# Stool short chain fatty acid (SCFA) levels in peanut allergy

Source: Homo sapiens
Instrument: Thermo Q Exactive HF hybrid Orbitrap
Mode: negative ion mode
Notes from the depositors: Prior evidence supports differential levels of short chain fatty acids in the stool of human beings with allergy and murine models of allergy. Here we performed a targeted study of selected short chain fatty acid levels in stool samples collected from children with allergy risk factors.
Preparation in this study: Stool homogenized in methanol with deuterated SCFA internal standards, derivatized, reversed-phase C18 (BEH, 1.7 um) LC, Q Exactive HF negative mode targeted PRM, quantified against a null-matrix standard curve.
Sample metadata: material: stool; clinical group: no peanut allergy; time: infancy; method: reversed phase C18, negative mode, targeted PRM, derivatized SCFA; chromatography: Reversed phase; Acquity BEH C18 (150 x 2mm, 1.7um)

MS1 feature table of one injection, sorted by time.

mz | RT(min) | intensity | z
310.1605 | 8.65 | 5.3e4 | 1
234.0521 | 8.65 | 5.0e4 | -
232.7640 | 8.67 | 3.7e4 | -
219.9231 | 8.68 | 4.1e4 | -
215.8683 | 8.69 | 7.4e4 | -
417.1172 | 8.69 | 8.3e4 | 1
205.8395 | 8.70 | 1.4e5 | -
347.2444 | 8.70 | 6.4e4 | 1
167.8361 | 8.74 | 1.8e5 | -
169.8333 | 8.75 | 2.0e5 | -
171.8312 | 8.78 | 6.9e4 | -
294.9824 | 8.78 | 4.6e4 | -
165.9784 | 8.81 | 1.3e5 | 1
263.8779 | 8.81 | 2.3e5 | 1
363.7744 | 8.81 | 3.7e4 | -
274.9965 | 8.89 | 3.3e4 | -
231.0062 | 8.90 | 5.6e4 | -
269.9735 | 8.90 | 3.4e4 | -
228.9906 | 8.92 | 1.0e5 | 1
437.0988 | 8.92 | 3.3e4 | -
401.1220 | 8.93 | 1.7e5 | 1
293.0070 | 8.94 | 1.4e5 | -
215.1287 | 8.95 | 1.5e5 | 1
266.1150 | 8.97 | 2.8e5 | 1
347.2444 | 9.05 | 3.6e4 | -
245.1607 | 9.10 | 5.7e5 | 1
281.1376 | 9.10 | 4.3e4 | -
244.1544 | 9.12 | 7.2e4 | -
171.9801 | 9.12 | 1.7e5 | 1
247.0011 | 9.15 | 1.3e5 | -
299.1001 | 9.17 | 1.4e5 | 1
332.9949 | 9.17 | 3.5e4 | -
236.1042 | 9.18 | 4.1e6 | 1
272.0813 | 9.18 | 2.9e5 | 1
183.0043 | 9.18 | 1.5e5 | 1
192.9285 | 9.18 | 2.1e5 | -
282.1100 | 9.18 | 5.0e4 | -
237.1013 | 9.18 | 3.9e4 | -
171.8314 | 9.19 | 3.8e4 | -
343.0546 | 9.22 | 3.7e4 | -
319.0026 | 9.22 | 3.3e4 | -
344.0494 | 9.22 | 2.4e5 | 1
308.1567 | 9.23 | 1.8e6 | 1
329.1934 | 9.23 | 6.8e4 | -
307.0511 | 9.23 | 4.9e4 | -
336.9936 | 9.23 | 3.5e4 | -
423.1670 | 9.23 | 3.4e4 | -
359.1541 | 9.23 | 4.2e5 | 1
390.0837 | 9.23 | 1.6e5 | -
458.0714 | 9.23 | 1.3e5 | 1
335.1928 | 9.23 | 8.9e4 | -
370.0260 | 9.23 | 5.3e4 | -
352.0806 | 9.23 | 4.3e4 | -
234.0522 | 9.23 | 3.5e4 | -
245.1605 | 9.24 | 1.1e8 | 1
281.1375 | 9.24 | 1.0e7 | 1
291.1665 | 9.24 | 2.6e6 | 1
491.3292 | 9.24 | 1.1e6 | 1
246.1584 | 9.24 | 1.1e6 | 1
313.1485 | 9.24 | 3.3e5 | 1
490.3230 | 9.24 | 2.4e5 | -
363.0970 | 9.24 | 2.3e5 | 1
343.1284 | 9.24 | 1.0e5 | -
343.1378 | 9.24 | 1.0e5 | -
223.0199 | 9.24 | 6.2e4 | -
380.0549 | 9.24 | 4.8e4 | -
337.0576 | 9.24 | 4.8e4 | -
345.0574 | 9.24 | 4.7e4 | -
389.0777 | 9.24 | 3.5e4 | -
244.1547 | 9.25 | 1.4e7 | -
280.1313 | 9.25 | 1.2e6 | -
282.1284 | 9.25 | 3.9e5 | -
242.1768 | 9.25 | 2.9e5 | 1
282.1347 | 9.25 | 9.7e4 | -
343.0597 | 9.25 | 7.4e4 | -
255.0264 | 9.25 | 6.6e4 | -
349.0818 | 9.25 | 4.4e4 | -
284.1317 | 9.25 | 4.0e4 | -
292.1636 | 9.25 | 3.8e4 | -
354.0789 | 9.25 | 3.3e4 | -
243.1485 | 9.26 | 1.7e6 | -
290.1602 | 9.26 | 3.4e5 | -
307.1504 | 9.26 | 2.5e5 | -
347.0862 | 9.26 | 1.0e5 | -
341.0453 | 9.26 | 6.4e4 | -
358.1479 | 9.26 | 5.3e4 | -
333.1772 | 9.26 | 3.9e4 | -
489.3165 | 9.26 | 3.8e4 | -
372.0231 | 9.26 | 3.3e4 | -
362.0908 | 9.26 | 3.3e4 | -
342.0516 | 9.26 | 3.7e5 | -
279.1250 | 9.26 | 1.5e5 | -
343.0431 | 9.26 | 3.9e4 | -
242.1423 | 9.27 | 2.8e5 | -
306.1440 | 9.27 | 3.9e4 | -
289.1540 | 9.28 | 4.0e4 | -
237.1012 | 9.31 | 4.3e4 | -
236.1041 | 9.31 | 3.8e6 | 1
272.0812 | 9.31 | 2.5e5 | 1
282.1099 | 9.31 | 6.0e4 | 1
299.1001 | 9.32 | 1.1e5 | 1
217.8654 | 9.32 | 3.6e4 | -
332.9949 | 9.32 | 3.6e4 | -
207.8365 | 9.33 | 1.1e5 | -
209.8336 | 9.33 | 3.6e4 | -
163.8967 | 9.34 | 3.6e4 | -
409.0909 | 9.35 | 4.0e4 | 1
205.8395 | 9.38 | 1.1e5 | -
326.9889 | 9.38 | 7.3e4 | -
331.0802 | 9.39 | 2.5e5 | 1
377.0858 | 9.39 | 3.6e4 | -
257.8194 | 9.40 | 4.5e4 | -
367.0568 | 9.40 | 3.6e4 | -
167.8361 | 9.40 | 1.6e5 | -
169.8332 | 9.42 | 1.8e5 | -
171.8312 | 9.42 | 6.0e4 | -
255.8223 | 9.42 | 4.1e4 | -
300.0994 | 9.44 | 6.6e4 | 1
239.0558 | 9.48 | 3.7e5 | -
278.9911 | 9.48 | 5.0e4 | -
358.9953 | 9.48 | 1.0e5 | -
238.1443 | 9.49 | 4.8e4 | -
232.9855 | 9.49 | 3.3e4 | -
297.1286 | 9.50 | 1.1e5 | -
337.0221 | 9.50 | 7.9e4 | -
363.9885 | 9.50 | 6.1e4 | -
319.0389 | 9.50 | 4.1e4 | -
358.0630 | 9.50 | 3.5e4 | -
307.1107 | 9.50 | 3.2e5 | 1
384.0459 | 9.50 | 1.9e5 | 1
337.1002 | 9.50 | 1.1e5 | -
340.0090 | 9.50 | 6.1e4 | -
346.0427 | 9.50 | 5.3e4 | -
274.0936 | 9.50 | 4.9e4 | -
303.1163 | 9.50 | 3.5e4 | -
286.1258 | 9.50 | 3.5e4 | -
365.0244 | 9.50 | 3.4e4 | -
239.1228 | 9.51 | 1.2e8 | 1
275.1000 | 9.51 | 1.1e7 | 1
285.1287 | 9.51 | 2.8e6 | 1
302.1189 | 9.51 | 1.8e6 | 1
479.2537 | 9.51 | 1.3e6 | 1
240.1203 | 9.51 | 1.1e6 | 1
353.1162 | 9.51 | 5.1e5 | 1
336.0140 | 9.51 | 3.9e5 | 1
452.0335 | 9.51 | 1.6e5 | 1
276.0970 | 9.51 | 1.2e5 | -
341.0484 | 9.51 | 1.2e5 | 1
337.0909 | 9.51 | 1.1e5 | -
339.0196 | 9.51 | 7.3e4 | -
374.0170 | 9.51 | 5.9e4 | -
278.0937 | 9.51 | 4.1e4 | -
238.1171 | 9.52 | 5.1e5 | -
357.0592 | 9.52 | 2.3e5 | -
329.1550 | 9.52 | 8.9e4 | -
327.1394 | 9.52 | 6.3e4 | -
323.1556 | 9.52 | 5.6e4 | -
331.0198 | 9.52 | 4.1e4 | -
347.0507 | 9.52 | 3.5e4 | -
378.9190 | 9.52 | 3.3e4 | -
206.9724 | 9.52 | 3.3e4 | -
481.1414 | 9.52 | 4.3e4 | -
272.0812 | 9.52 | 3.5e4 | -
399.0100 | 9.52 | 3.3e4 | -
236.1045 | 9.53 | 5.4e5 | 1
225.1073 | 9.53 | 6.2e4 | -
252.9241 | 9.54 | 4.4e4 | -
232.9855 | 9.54 | 3.3e4 | -
385.0111 | 9.54 | 3.3e4 | -
250.9268 | 9.55 | 7.5e4 | -
239.0557 | 9.56 | 6.0e4 | -
256.0730 | 9.56 | 8.6e4 | 1
265.1483 | 9.61 | 8.2e4 | -
279.0076 | 9.64 | 8.6e4 | -
309.0998 | 9.68 | 1.1e5 | 1
307.0227 | 9.69 | 3.9e4 | -
315.0741 | 9.70 | 3.3e4 | -
171.8312 | 9.76 | 5.9e4 | -
222.0520 | 9.77 | 6.0e4 | -
234.0522 | 9.81 | 5.9e5 | 1
270.0292 | 9.81 | 2.7e5 | 1
190.0618 | 9.81 | 2.6e5 | 1
280.0579 | 9.81 | 2.4e5 | 1
297.0480 | 9.81 | 2.0e5 | 1
379.9834 | 9.81 | 8.5e4 | 1
369.9252 | 9.81 | 4.2e4 | -
367.9277 | 9.81 | 4.2e4 | -
163.0506 | 9.81 | 3.4e4 | -
171.9801 | 9.81 | 3.9e5 | 1
171.8312 | 9.81 | 5.1e4 | -
246.9813 | 9.85 | 1.0e5 | -
366.9792 | 9.86 | 3.9e4 | -
270.0888 | 9.86 | 2.9e6 | 1
306.0655 | 9.86 | 2.1e5 | 1
333.0846 | 9.86 | 1.3e5 | 1
266.0787 | 9.94 | 6.1e4 | 1
171.8312 | 9.96 | 5.9e4 | -
229.1446 | 9.96 | 4.9e4 | -
190.9483 | 9.98 | 4.7e4 | -
340.8242 | 9.98 | 4.7e4 | -
